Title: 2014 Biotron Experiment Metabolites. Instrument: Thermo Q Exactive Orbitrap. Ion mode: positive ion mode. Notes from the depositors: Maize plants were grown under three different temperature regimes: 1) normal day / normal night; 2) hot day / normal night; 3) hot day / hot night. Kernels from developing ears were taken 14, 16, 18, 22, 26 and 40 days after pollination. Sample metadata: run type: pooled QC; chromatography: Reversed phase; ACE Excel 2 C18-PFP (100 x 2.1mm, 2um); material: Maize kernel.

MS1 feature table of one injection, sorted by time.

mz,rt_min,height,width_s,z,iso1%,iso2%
125.003,4.27,3.4e5,253,-,-,-
146.938,4.28,1.8e5,258,-,-,-
126.055,4.31,8.7e4,4,-,-,-
190.002,4.34,2.2e5,256,-,-,-
81.521,4.35,1.3e5,7,-,-,-
96.045,4.35,5.5e4,8,-,-,-
100.033,4.36,1.1e5,58,-,-,-
139.039,4.36,5.9e4,2,-,-,-
70.013,4.37,2.0e5,7,-,-,-
81.521,4.37,1.1e5,3,-,-,-
104.524,4.37,1.1e5,3,-,-,-
136.074,4.38,9.3e4,275,-,-,-
126.055,4.38,9.1e4,6,-,-,-
137.954,4.39,5.9e4,260,-,-,-
154.964,4.40,1.1e5,103,-,-,-
76.516,4.40,5.4e4,21,-,-,-
81.521,4.42,9.9e4,3,-,-,-
125.961,4.43,2.6e5,252,-,-,-
121.038,4.43,5.9e4,257,-,-,-
134.987,4.44,2.0e5,254,-,-,-
170.973,4.44,1.2e5,259,-,-,-
91.028,4.45,1.4e5,23,-,-,-
139.039,4.45,6.8e4,21,-,-,-
138.055,4.48,4.7e4,8,-,-,-
126.055,4.49,9.0e4,5,-,-,-
200.947,4.51,2.3e5,283,-,-,-
81.521,4.51,1.1e5,6,-,-,-
138.055,4.51,4.5e4,16,-,-,-
107.951,4.52,1.5e5,252,-,-,-
101.000,4.54,4.3e5,279,-,-,-
190.963,4.57,6.4e4,187,-,-,-
126.055,4.59,9.0e4,2,-,-,-
213.923,4.61,6.9e4,168,-,-,-
149.980,4.66,5.3e4,155,-,-,-
126.055,4.69,9.4e4,6,-,-,-
184.970,4.72,9.1e4,256,-,-,-
126.055,4.72,8.6e4,2,-,-,-
196.940,4.72,4.3e4,212,-,-,-
90.513,4.73,8.0e4,186,-,-,-
83.022,4.73,2.4e5,268,-,-,-
159.149,4.78,4.5e4,304,-,-,-
163.003,4.80,7.7e4,265,-,-,-
103.974,4.80,4.6e4,175,-,-,-
104.524,4.80,1.1e5,1,-,-,-
126.925,4.80,5.3e4,202,-,-,-
105.004,4.81,3.1e5,282,-,-,-
256.908,4.82,1.6e5,259,-,-,-
143.965,4.82,9.0e4,246,-,-,-
134.958,4.83,1.6e5,278,-,-,-
106.993,4.83,1.5e5,253,-,-,-
138.055,4.83,4.5e4,3,-,-,-
81.521,4.85,1.3e5,39,-,-,-
79.520,4.85,8.2e4,32,-,-,-
88.526,4.85,8.2e4,24,-,-,-
121.985,4.88,4.2e4,234,-,-,-
126.055,4.88,8.9e4,5,-,-,-
230.909,4.89,5.6e4,252,-,-,-
126.055,4.90,8.2e4,3,-,-,-
96.045,4.92,6.5e4,11,-,-,-
152.998,4.96,3.4e5,253,-,-,-
228.914,4.96,9.2e4,256,-,-,-
151.009,4.96,8.0e4,247,-,-,-
135.957,5.00,7.2e4,282,-,-,-
117.946,5.00,6.6e4,282,-,-,-
117.967,5.04,2.2e5,256,-,-,-
216.920,5.04,1.2e5,282,-,-,-
118.962,5.05,2.4e5,246,-,-,-
204.928,5.05,7.1e4,259,-,-,-
152.969,5.05,5.4e4,198,-,-,-
114.972,5.06,3.0e5,256,-,-,-
115.971,5.08,2.8e5,257,-,-,-
124.974,5.08,8.8e4,242,-,-,-
126.055,5.08,8.7e4,7,-,-,-
133.950,5.08,6.5e4,179,-,-,-
146.958,5.09,7.6e4,224,-,-,-
143.959,5.13,1.5e5,308,-,-,-
126.055,5.13,8.4e4,3,-,-,-
126.055,5.17,8.3e4,2,-,-,-
126.055,5.19,7.8e4,2,-,-,-
91.028,5.21,1.4e5,8,-,-,-
104.524,5.21,1.2e5,1,-,-,-
142.966,5.21,1.0e5,242,-,-,-
132.999,5.21,8.1e4,255,-,-,-
107.001,5.22,5.2e4,252,-,-,-
126.055,5.24,8.4e4,2,-,-,-
106.964,5.24,1.1e5,250,-,-,-
162.953,5.24,4.7e4,225,-,-,-
126.055,5.28,8.7e4,2,-,-,-
178.970,5.29,4.9e4,254,-,-,-
138.055,5.30,4.5e4,20,-,-,-
172.952,5.32,1.8e5,283,-,-,-
96.045,5.32,5.2e4,9,-,-,-
123.014,5.32,1.0e5,254,-,-,-
274.919,5.34,7.1e4,95,-,-,-
194.944,5.34,2.2e5,253,-,-,-
218.958,5.34,1.4e5,145,-,-,-
116.948,5.34,1.0e5,282,-,-,-
98.956,5.34,7.9e4,263,-,-,-
154.942,5.34,7.3e4,281,-,-,-
182.958,5.34,7.1e4,12,-,-,-
